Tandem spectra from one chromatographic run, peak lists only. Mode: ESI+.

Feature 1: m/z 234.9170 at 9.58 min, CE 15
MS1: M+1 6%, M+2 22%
178.050: 999
178.867: 451

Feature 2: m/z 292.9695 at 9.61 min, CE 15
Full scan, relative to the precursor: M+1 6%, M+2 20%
165.969: 999
175.788: 383
182.080: 450
182.784: 233
192.060: 350
206.041: 350
218.772: 450
241.845: 533
243.860: 333
270.968: 250

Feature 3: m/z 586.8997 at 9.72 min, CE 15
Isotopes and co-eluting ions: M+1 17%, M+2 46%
136.062: 999
136.941: 77
137.058: 36
165.966: 340
167.967: 48
176.875: 465
178.872: 201
192.906: 41
194.906: 41
195.978: 49
232.081: 49
292.971: 37
348.069: 47
428.034: 146

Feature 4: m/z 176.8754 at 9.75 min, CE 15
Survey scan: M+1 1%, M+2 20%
101.105: 216
101.136: 134
101.936: 134
113.101: 182
137.073: 130
137.153: 285
140.104: 148
141.892: 192
146.145: 230
147.817: 155
154.933: 141
160.200: 144
173.985: 141
176.875: 999

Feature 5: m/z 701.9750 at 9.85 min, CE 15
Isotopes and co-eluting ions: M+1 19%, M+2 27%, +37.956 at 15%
176.877: 650
178.874: 125
212.851: 33
250.804: 45
288.923: 32
292.825: 26
334.968: 25
452.695: 69
452.884: 32
507.053: 33
508.662: 41
559.837: 34
585.281: 41
701.975: 999

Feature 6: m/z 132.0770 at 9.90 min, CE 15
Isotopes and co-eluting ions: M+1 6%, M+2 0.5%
101.685: 999
120.437: 286
122.203: 240
132.079: 278

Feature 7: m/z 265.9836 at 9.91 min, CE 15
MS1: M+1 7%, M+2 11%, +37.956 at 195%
110.072: 435
122.070: 999
123.076: 371
136.943: 320
149.038: 282
150.103: 435
178.047: 435
189.055: 293
193.842: 282
196.973: 384
205.132: 282
222.932: 448
223.110: 346
232.165: 282

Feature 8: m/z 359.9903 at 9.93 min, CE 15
112.063: 120
119.086: 168
144.099: 159
149.027: 159
160.881: 129
168.090: 180
182.077: 120
194.972: 125
199.121: 215
213.100: 120
239.952: 408
268.294: 226
268.305: 999
298.120: 133

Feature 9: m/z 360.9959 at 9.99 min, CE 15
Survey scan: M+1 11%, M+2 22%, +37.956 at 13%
133.104: 104
171.053: 148
184.041: 128
205.169: 192
235.143: 104
239.947: 503
243.945: 196
244.901: 296
248.893: 136
268.299: 999
269.298: 260
269.304: 244
270.956: 108
273.270: 116

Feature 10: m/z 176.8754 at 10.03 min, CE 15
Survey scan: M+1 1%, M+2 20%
101.025: 999
102.000: 266
104.861: 302
107.891: 351
110.977: 276
127.846: 303
131.081: 443
132.889: 278
134.044: 392
143.960: 405
149.019: 367
151.058: 392
165.143: 266
173.141: 430

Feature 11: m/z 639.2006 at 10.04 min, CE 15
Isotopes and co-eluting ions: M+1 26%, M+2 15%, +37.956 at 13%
122.072: 303
149.082: 171
176.876: 147
261.126: 158
263.096: 229
412.142: 285
429.176: 239
439.155: 110
524.217: 137
541.225: 999
542.231: 296
543.217: 130
639.192: 236
639.207: 382

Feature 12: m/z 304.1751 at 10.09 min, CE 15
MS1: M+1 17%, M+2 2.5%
115.075: 121
125.060: 999
126.062: 111
129.079: 45
130.049: 37
143.069: 68
144.102: 288
166.032: 39
212.239: 563
213.244: 83
227.093: 95
227.097: 51
299.240: 70
304.175: 188

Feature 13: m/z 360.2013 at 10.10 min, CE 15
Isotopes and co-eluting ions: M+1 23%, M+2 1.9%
117.070: 308
121.062: 128
127.032: 217
131.087: 120
135.083: 169
139.076: 753
144.101: 231
145.063: 109
155.071: 162
260.946: 100
268.299: 999
291.687: 150
341.141: 122
360.200: 328

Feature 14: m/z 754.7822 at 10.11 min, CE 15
176.876: 213
266.997: 168
281.044: 127
281.051: 592
324.990: 106
326.963: 116
341.015: 380
355.071: 127
415.028: 162
415.044: 170
479.228: 97
580.190: 197
754.779: 999
754.792: 380

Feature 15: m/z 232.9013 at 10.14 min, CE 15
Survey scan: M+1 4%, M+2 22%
133.016: 259
133.022: 982
137.111: 999
148.114: 705
162.113: 608
170.084: 441
181.130: 676
188.094: 588
202.123: 646
221.119: 617

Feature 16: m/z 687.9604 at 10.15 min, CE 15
136.064: 94
207.034: 125
209.029: 106
212.851: 98
222.988: 999
342.018: 98
343.011: 181
371.318: 118
382.364: 142
418.270: 99
614.839: 99
644.172: 115
670.201: 125
687.958: 460

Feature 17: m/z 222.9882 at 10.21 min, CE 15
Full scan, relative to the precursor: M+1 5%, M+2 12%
109.078: 229
131.059: 217
133.079: 347
139.123: 325
148.066: 445
150.090: 421
152.128: 289
153.064: 313
156.080: 421
178.126: 253
191.004: 200
207.035: 289
207.185: 999
208.152: 337

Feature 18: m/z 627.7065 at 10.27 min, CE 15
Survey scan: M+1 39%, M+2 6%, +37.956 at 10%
171.114: 548
222.078: 442
222.984: 507
248.897: 616
355.698: 500
458.829: 999
489.475: 711
491.092: 471
530.283: 452
590.034: 538
592.253: 548
610.833: 471
627.699: 593
627.711: 820

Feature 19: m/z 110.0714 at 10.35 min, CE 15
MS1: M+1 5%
110.070: 999

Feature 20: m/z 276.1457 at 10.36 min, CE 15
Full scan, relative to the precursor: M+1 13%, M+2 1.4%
122.070: 77
123.001: 56
123.080: 47
128.066: 56
144.101: 81
154.076: 72
171.039: 63
173.051: 95
183.033: 53
201.047: 999
206.151: 76
216.120: 47
259.128: 57
276.144: 48

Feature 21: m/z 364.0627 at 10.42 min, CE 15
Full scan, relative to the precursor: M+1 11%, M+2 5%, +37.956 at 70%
122.069: 81
126.056: 88
137.086: 117
165.991: 113
168.007: 108
205.963: 97
237.005: 999
273.005: 250
273.010: 90
275.004: 92
321.023: 320
348.035: 355
349.020: 203
364.057: 100

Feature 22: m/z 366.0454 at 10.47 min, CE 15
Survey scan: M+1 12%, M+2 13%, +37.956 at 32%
140.997: 205
152.975: 184
160.112: 230
170.061: 230
174.126: 208
194.070: 215
235.046: 207
237.006: 464
239.004: 247
260.039: 219
326.958: 219
343.169: 184
349.037: 300
366.045: 999

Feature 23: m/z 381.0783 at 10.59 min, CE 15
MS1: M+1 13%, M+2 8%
110.059: 383
126.845: 395
134.028: 580
136.063: 999
182.063: 309
187.107: 374
240.230: 395
241.013: 444
242.086: 632
246.201: 315
252.075: 733
256.106: 357
321.222: 432
381.081: 346

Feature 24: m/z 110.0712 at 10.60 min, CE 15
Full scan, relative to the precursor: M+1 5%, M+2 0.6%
107.566: 999
110.071: 890

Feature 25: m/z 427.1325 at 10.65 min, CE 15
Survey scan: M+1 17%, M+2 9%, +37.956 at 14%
120.083: 178
128.070: 160
136.061: 999
139.084: 203
149.045: 228
192.036: 214
204.041: 193
239.130: 193
257.080: 222
271.173: 164
272.179: 211
311.301: 259
410.111: 223
427.128: 483

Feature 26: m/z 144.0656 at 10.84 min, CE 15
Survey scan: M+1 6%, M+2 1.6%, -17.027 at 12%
113.030: 674
127.053: 999
144.068: 906

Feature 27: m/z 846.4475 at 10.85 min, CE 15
136.076: 45
216.905: 21
265.023: 47
312.928: 38
330.930: 24
344.985: 62
399.959: 30
442.964: 999
443.949: 25
443.971: 125
444.965: 73
445.121: 46
841.105: 53
846.451: 34

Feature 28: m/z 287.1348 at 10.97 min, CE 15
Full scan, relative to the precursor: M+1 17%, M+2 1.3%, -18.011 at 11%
101.058: 808
109.077: 691
110.071: 850
113.070: 648
116.072: 882
120.011: 691
146.066: 580
152.055: 627
153.067: 633
158.091: 638
164.071: 574
169.059: 819
189.088: 999
190.092: 712

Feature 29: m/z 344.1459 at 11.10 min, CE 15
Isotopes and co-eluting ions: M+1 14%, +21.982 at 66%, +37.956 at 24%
119.036: 90
136.062: 999

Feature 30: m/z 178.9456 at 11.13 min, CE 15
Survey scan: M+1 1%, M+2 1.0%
117.071: 599
120.092: 999
135.065: 759
151.088: 799
152.055: 599

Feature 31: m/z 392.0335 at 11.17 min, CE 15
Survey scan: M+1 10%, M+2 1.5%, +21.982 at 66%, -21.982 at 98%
124.938: 756
142.948: 196
158.043: 20
180.026: 101
238.971: 22
256.980: 104
290.086: 480
291.088: 62
374.023: 999
375.027: 105
392.033: 508

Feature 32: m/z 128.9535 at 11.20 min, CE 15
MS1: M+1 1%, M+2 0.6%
128.953: 999
129.068: 419

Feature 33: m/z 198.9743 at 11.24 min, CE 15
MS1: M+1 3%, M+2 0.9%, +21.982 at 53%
112.075: 803
122.165: 294
133.061: 362
137.085: 255
159.850: 214
166.203: 166
198.974: 999

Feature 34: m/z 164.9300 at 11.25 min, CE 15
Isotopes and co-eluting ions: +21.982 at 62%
111.055: 660
114.023: 999
141.055: 871

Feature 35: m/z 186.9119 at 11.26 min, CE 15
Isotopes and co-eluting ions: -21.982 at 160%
130.086: 256
141.047: 391
144.136: 390
173.028: 256
186.908: 999

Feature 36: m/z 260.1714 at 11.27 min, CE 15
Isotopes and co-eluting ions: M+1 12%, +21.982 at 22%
124.937: 23
147.928: 32
164.929: 45
186.912: 999
215.138: 42

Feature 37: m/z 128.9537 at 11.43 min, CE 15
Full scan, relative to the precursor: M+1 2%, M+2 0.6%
103.065: 550
106.980: 305
109.119: 387
118.862: 428
123.153: 999
124.916: 449
128.954: 468

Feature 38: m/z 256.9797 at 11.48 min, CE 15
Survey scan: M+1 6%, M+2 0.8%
100.112: 230
104.109: 157
113.061: 181
124.998: 157
146.156: 157
166.062: 191
166.074: 147
184.064: 166
184.946: 166
186.911: 211
188.812: 157
211.105: 181
245.167: 211
256.981: 999

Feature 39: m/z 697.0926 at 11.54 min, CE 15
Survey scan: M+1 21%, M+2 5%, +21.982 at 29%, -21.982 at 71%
137.046: 127
142.948: 86
156.015: 306
164.930: 517
256.980: 111
278.961: 70
352.062: 717
353.066: 82
368.023: 314
390.004: 999
391.005: 67
435.996: 70
454.009: 316
697.093: 580

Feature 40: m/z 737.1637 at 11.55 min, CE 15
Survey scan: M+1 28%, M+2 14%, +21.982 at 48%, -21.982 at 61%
142.949: 354
164.933: 200
181.010: 244
256.980: 439
368.022: 463
393.017: 967
485.148: 448
494.961: 278
541.204: 344
541.216: 412
541.224: 175
639.189: 810
640.187: 217
737.161: 999

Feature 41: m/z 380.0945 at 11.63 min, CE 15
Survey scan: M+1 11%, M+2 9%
120.004: 87
128.954: 73
132.987: 182
164.931: 999
186.915: 82
196.952: 61
196.961: 272
217.056: 76
220.956: 75
262.968: 148
277.053: 82
280.976: 143
281.982: 90
380.095: 238

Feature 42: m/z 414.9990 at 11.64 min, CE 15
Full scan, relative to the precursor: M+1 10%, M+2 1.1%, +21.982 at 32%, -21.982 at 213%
109.078: 151
142.944: 157
164.081: 175
164.928: 669
164.934: 263
181.010: 999
185.091: 175
186.911: 414
246.150: 171
282.962: 179
326.963: 286
326.970: 255
381.266: 203
414.993: 255

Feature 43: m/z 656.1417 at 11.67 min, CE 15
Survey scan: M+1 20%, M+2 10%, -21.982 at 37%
136.061: 50
211.996: 648
212.999: 33
213.992: 36
296.016: 45
305.078: 25
347.094: 49
407.115: 63
467.136: 999
468.139: 148
469.142: 39
656.142: 538

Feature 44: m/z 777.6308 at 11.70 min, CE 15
110.071: 285
156.079: 108
464.073: 74
668.095: 94
681.279: 76
703.392: 89
733.364: 73
758.711: 74
759.328: 81
763.362: 119
771.619: 88
773.121: 115
773.629: 126
777.630: 999

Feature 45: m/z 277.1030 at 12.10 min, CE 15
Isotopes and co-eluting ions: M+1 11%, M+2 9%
100.077: 38
119.062: 68
128.062: 41
130.050: 56
133.021: 67
153.068: 48
168.102: 52
169.111: 42
171.036: 85
191.043: 82
201.046: 999
202.046: 59
202.051: 193
219.056: 53

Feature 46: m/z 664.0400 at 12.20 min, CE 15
131.044: 72
147.092: 999
177.033: 73
293.100: 167
314.960: 81
359.099: 154
437.151: 588
438.153: 106
456.720: 133
535.126: 111
566.191: 221
567.196: 89
635.769: 222
636.272: 198

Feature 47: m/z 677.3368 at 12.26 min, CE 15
120.080: 999
129.105: 870
136.058: 472
136.063: 529
209.091: 469
233.165: 752
315.169: 521
437.150: 639
465.986: 600
574.221: 498
622.308: 492
648.535: 515
648.981: 983
649.140: 636

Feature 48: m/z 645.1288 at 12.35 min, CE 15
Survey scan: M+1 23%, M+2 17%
131.044: 59
136.062: 999
137.059: 30
137.066: 57
179.046: 32
185.040: 32
199.072: 40
231.043: 145
387.045: 144
428.034: 178
516.089: 57
527.160: 63
627.122: 37
645.126: 36

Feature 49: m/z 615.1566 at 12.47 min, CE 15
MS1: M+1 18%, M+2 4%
130.050: 192
131.045: 209
177.033: 234
185.038: 250
186.041: 92
199.071: 113
231.044: 999
232.046: 411
233.041: 394
235.021: 116
237.017: 118
355.073: 187
356.076: 202
357.071: 346

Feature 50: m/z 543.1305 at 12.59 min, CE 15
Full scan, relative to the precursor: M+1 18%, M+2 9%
542.149: 12
543.131: 999

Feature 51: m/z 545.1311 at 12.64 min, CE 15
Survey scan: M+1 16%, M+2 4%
129.103: 26
136.062: 23
147.086: 16
153.066: 14
188.071: 14
223.156: 13
358.683: 13
381.413: 12
397.053: 15
447.986: 12
512.264: 14
533.511: 12
542.923: 24
545.133: 999

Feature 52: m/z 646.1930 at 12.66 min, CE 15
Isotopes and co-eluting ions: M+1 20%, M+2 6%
126.834: 30
136.062: 39
142.027: 999
143.031: 38
185.098: 23
241.082: 28
527.164: 20

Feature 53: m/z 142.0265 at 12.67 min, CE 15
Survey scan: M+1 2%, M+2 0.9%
134.178: 468
134.586: 870
138.738: 999

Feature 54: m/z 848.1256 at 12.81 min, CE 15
104.898: 537
120.081: 991
136.076: 425
153.933: 595
226.119: 555
753.207: 477
787.414: 999
807.992: 417
808.866: 470
833.259: 600
833.679: 427
838.804: 557
839.438: 447
846.584: 461

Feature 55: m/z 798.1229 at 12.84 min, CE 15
110.073: 526
120.079: 482
129.102: 999
136.074: 397
209.092: 313
226.122: 471
506.096: 556
719.425: 305
730.955: 297
764.906: 448
766.467: 352
767.938: 458
786.690: 311
796.426: 338

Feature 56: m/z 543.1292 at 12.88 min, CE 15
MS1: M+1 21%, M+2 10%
126.054: 235
136.064: 252
178.072: 509
184.070: 479
192.117: 211
224.093: 204
350.000: 288
415.217: 660
492.717: 284
499.271: 302
503.853: 312
525.997: 204
543.126: 999
543.136: 764

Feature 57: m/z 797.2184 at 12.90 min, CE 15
109.066: 200
120.082: 264
129.102: 303
130.053: 244
184.075: 999
506.097: 370
659.040: 291
674.967: 212
705.764: 253
727.513: 234
737.636: 257
770.102: 247
784.893: 202
792.990: 234

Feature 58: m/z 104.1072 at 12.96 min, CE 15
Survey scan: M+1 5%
104.108: 999

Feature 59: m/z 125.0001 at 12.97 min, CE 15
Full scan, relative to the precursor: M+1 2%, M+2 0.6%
123.647: 999
125.000: 781

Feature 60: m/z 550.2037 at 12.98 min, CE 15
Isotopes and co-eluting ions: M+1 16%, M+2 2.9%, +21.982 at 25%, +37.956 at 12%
104.107: 192
125.000: 80
184.073: 999
185.076: 52
367.139: 186
368.143: 24

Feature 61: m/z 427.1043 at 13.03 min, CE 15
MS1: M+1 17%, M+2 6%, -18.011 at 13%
136.062: 258
137.066: 26
158.952: 181
166.956: 114
184.966: 389
202.980: 28
220.906: 44
244.040: 999
245.042: 103
305.996: 51
350.020: 172
350.028: 88
351.021: 39
368.034: 54

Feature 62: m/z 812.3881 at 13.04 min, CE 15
120.081: 999
274.951: 870
459.761: 495
607.291: 499
621.305: 632
702.081: 512
732.638: 596
756.546: 512
770.982: 508
778.842: 552
789.975: 689
802.375: 711
809.386: 768
810.402: 557

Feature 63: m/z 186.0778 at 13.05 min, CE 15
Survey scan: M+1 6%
100.990: 194
104.106: 24
105.111: 254
106.017: 24
125.000: 999
126.003: 474
127.002: 139
127.032: 29
129.008: 33
131.005: 24
156.095: 32
167.066: 115

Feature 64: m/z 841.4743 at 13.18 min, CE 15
120.081: 306
129.103: 339
199.105: 341
260.113: 301
631.314: 288
711.347: 289
721.027: 305
748.906: 297
772.203: 316
791.297: 366
804.045: 290
828.129: 293
838.886: 340
841.471: 999

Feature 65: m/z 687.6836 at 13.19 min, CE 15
113.072: 389
115.088: 460
129.101: 507
152.056: 377
184.072: 542
221.105: 372
430.713: 643
476.252: 441
508.154: 386
587.814: 450
600.825: 359
657.313: 381
682.091: 395
687.677: 999

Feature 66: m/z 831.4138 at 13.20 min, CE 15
110.071: 181
207.033: 135
207.896: 119
221.084: 558
266.999: 176
281.048: 314
281.055: 290
341.019: 168
355.069: 999
356.072: 247
429.083: 116
802.017: 102
820.954: 110
831.417: 101

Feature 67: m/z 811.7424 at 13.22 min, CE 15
101.071: 132
102.055: 86
120.082: 148
129.066: 117
129.101: 167
226.118: 115
758.787: 82
792.522: 94
792.592: 129
799.713: 125
806.072: 115
806.393: 90
806.742: 94
811.736: 999

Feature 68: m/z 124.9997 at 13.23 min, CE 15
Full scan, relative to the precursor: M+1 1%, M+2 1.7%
105.916: 999
123.422: 203

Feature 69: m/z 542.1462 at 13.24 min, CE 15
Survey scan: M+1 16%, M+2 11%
129.105: 39
148.150: 207
200.139: 24
204.088: 33
226.113: 26
240.079: 27
291.189: 31
321.057: 323
322.060: 39
328.164: 27
335.178: 33
422.111: 26
500.209: 24
542.148: 999

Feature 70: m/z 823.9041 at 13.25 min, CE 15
110.071: 692
120.081: 999
129.102: 559
136.075: 617
709.906: 465
730.761: 608
737.683: 481
749.851: 473
764.943: 730
775.298: 657
776.357: 567
798.395: 494
811.656: 575
816.370: 465

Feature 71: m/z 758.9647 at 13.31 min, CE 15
129.102: 286
184.073: 263
207.032: 559
221.086: 413
259.201: 302
281.047: 917
281.054: 999
282.053: 428
326.965: 309
341.017: 879
342.017: 285
355.068: 324
483.425: 324
747.560: 367

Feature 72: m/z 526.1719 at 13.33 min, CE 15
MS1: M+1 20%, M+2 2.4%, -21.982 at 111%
138.055: 37
143.032: 36
244.077: 32
305.084: 999
306.088: 111
307.091: 21
406.132: 98
467.132: 67
526.171: 438

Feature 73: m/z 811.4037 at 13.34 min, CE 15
110.071: 996
120.081: 758
129.101: 999
136.062: 758
169.136: 758
226.121: 728
428.031: 733
511.272: 722
699.364: 928
707.404: 950
735.209: 928
797.577: 950
801.987: 978
811.397: 750

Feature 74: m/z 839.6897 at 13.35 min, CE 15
110.071: 999
120.083: 508
129.104: 519
136.076: 483
141.065: 440
169.134: 452
678.835: 452
694.366: 444
764.224: 813
820.142: 553
822.641: 455
827.780: 790
834.716: 527
834.767: 614

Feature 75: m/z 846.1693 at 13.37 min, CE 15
129.102: 757
132.994: 719
135.944: 570
194.178: 589
196.030: 641
197.130: 499
740.872: 597
783.984: 630
814.289: 559
824.581: 864
840.130: 779
841.131: 575
842.588: 495
842.767: 999

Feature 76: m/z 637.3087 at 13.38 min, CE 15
129.102: 999
171.077: 120
185.094: 183
209.090: 101
209.095: 102
213.087: 180
226.118: 525
234.143: 153
240.135: 172
244.129: 200
631.301: 261
631.637: 202
631.969: 172
637.306: 727

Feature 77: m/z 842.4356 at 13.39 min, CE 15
110.071: 694
126.055: 416
129.102: 999
136.075: 650
235.119: 514
291.754: 469
703.319: 520
726.740: 511
795.039: 543
805.681: 450
828.363: 440
828.692: 456
832.400: 440
833.147: 472

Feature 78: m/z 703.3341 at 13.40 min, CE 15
111.090: 118
129.100: 196
304.798: 179
324.154: 145
517.272: 130
557.265: 120
648.004: 148
650.902: 147
668.962: 114
682.329: 156
687.319: 148
699.572: 161
700.320: 139
703.333: 999

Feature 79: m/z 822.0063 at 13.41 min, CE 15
110.068: 373
110.073: 752
120.079: 484
129.100: 363
136.076: 449
361.178: 369
624.348: 423
716.746: 687
747.960: 395
751.223: 388
751.792: 436
790.984: 999
801.401: 420
814.767: 573

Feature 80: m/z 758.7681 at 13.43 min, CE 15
104.919: 214
110.071: 232
129.102: 379
147.066: 243
221.085: 179
227.068: 222
265.974: 181
281.049: 999
282.051: 216
283.047: 243
316.114: 230
326.962: 233
341.015: 271
415.032: 192

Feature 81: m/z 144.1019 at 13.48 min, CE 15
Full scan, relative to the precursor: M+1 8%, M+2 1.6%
143.072: 548
144.061: 999

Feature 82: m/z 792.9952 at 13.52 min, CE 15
110.070: 482
129.101: 999
129.105: 372
136.075: 235
169.097: 239
600.291: 231
705.381: 328
726.681: 250
734.728: 401
746.365: 387
782.383: 270
785.407: 313
789.574: 299
789.995: 239

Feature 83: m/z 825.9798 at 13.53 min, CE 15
110.072: 933
120.082: 332
129.101: 999
168.815: 536
169.133: 445
210.853: 308
213.086: 480
652.177: 336
724.386: 336
737.107: 400
764.591: 320
771.378: 367
820.904: 444
822.833: 315

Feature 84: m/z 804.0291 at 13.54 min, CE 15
110.071: 999
129.103: 670
130.049: 420
215.249: 285
292.139: 582
652.317: 267
688.331: 258
703.934: 303
734.382: 264
744.052: 366
763.578: 287
790.401: 368
795.388: 290
795.564: 267

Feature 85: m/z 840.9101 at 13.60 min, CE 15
110.072: 948
129.102: 999
185.094: 413
747.847: 362
795.732: 403
813.867: 369
825.058: 369
829.741: 413
831.165: 376
832.394: 523
836.877: 386
837.879: 385
837.978: 396
840.900: 935

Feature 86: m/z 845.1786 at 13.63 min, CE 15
110.072: 730
129.101: 999
681.052: 308
734.566: 293
756.120: 320
800.623: 355
821.816: 304
823.078: 447
823.423: 289
831.806: 279
831.972: 644
838.734: 597
839.288: 314
842.639: 425

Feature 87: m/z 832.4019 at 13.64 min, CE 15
110.072: 728
129.103: 578
221.083: 425
235.118: 315
267.001: 281
281.045: 289
281.053: 733
282.049: 298
355.070: 999
818.402: 270
821.414: 296
823.249: 244
830.554: 423
832.396: 356

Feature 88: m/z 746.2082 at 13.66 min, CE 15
101.072: 15
102.903: 15
110.072: 39
129.103: 31
138.133: 24
141.104: 11
151.146: 17
159.086: 12
163.056: 19
168.106: 13
208.242: 12
692.503: 13
693.510: 14
746.209: 999

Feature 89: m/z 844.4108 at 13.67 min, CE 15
110.072: 999
129.103: 852
130.049: 387
141.101: 333
160.140: 333
775.381: 350
791.439: 337
810.362: 369
823.992: 513
832.110: 370
834.009: 394
837.449: 347
840.333: 533
841.074: 340

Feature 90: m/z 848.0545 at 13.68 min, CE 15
110.072: 883
129.102: 999
130.050: 557
235.120: 524
750.137: 756
756.376: 450
804.901: 651
824.901: 556
833.145: 910
837.281: 842
837.633: 506
840.141: 438
842.298: 531
844.615: 626

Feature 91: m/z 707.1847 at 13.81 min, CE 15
102.107: 6
110.072: 7
134.104: 6
162.879: 6
172.821: 6
178.951: 6
210.032: 9
286.093: 6
293.228: 6
347.725: 8
659.440: 6
670.023: 9
705.178: 7
707.186: 999

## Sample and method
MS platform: Waters SYNAPT G2-S
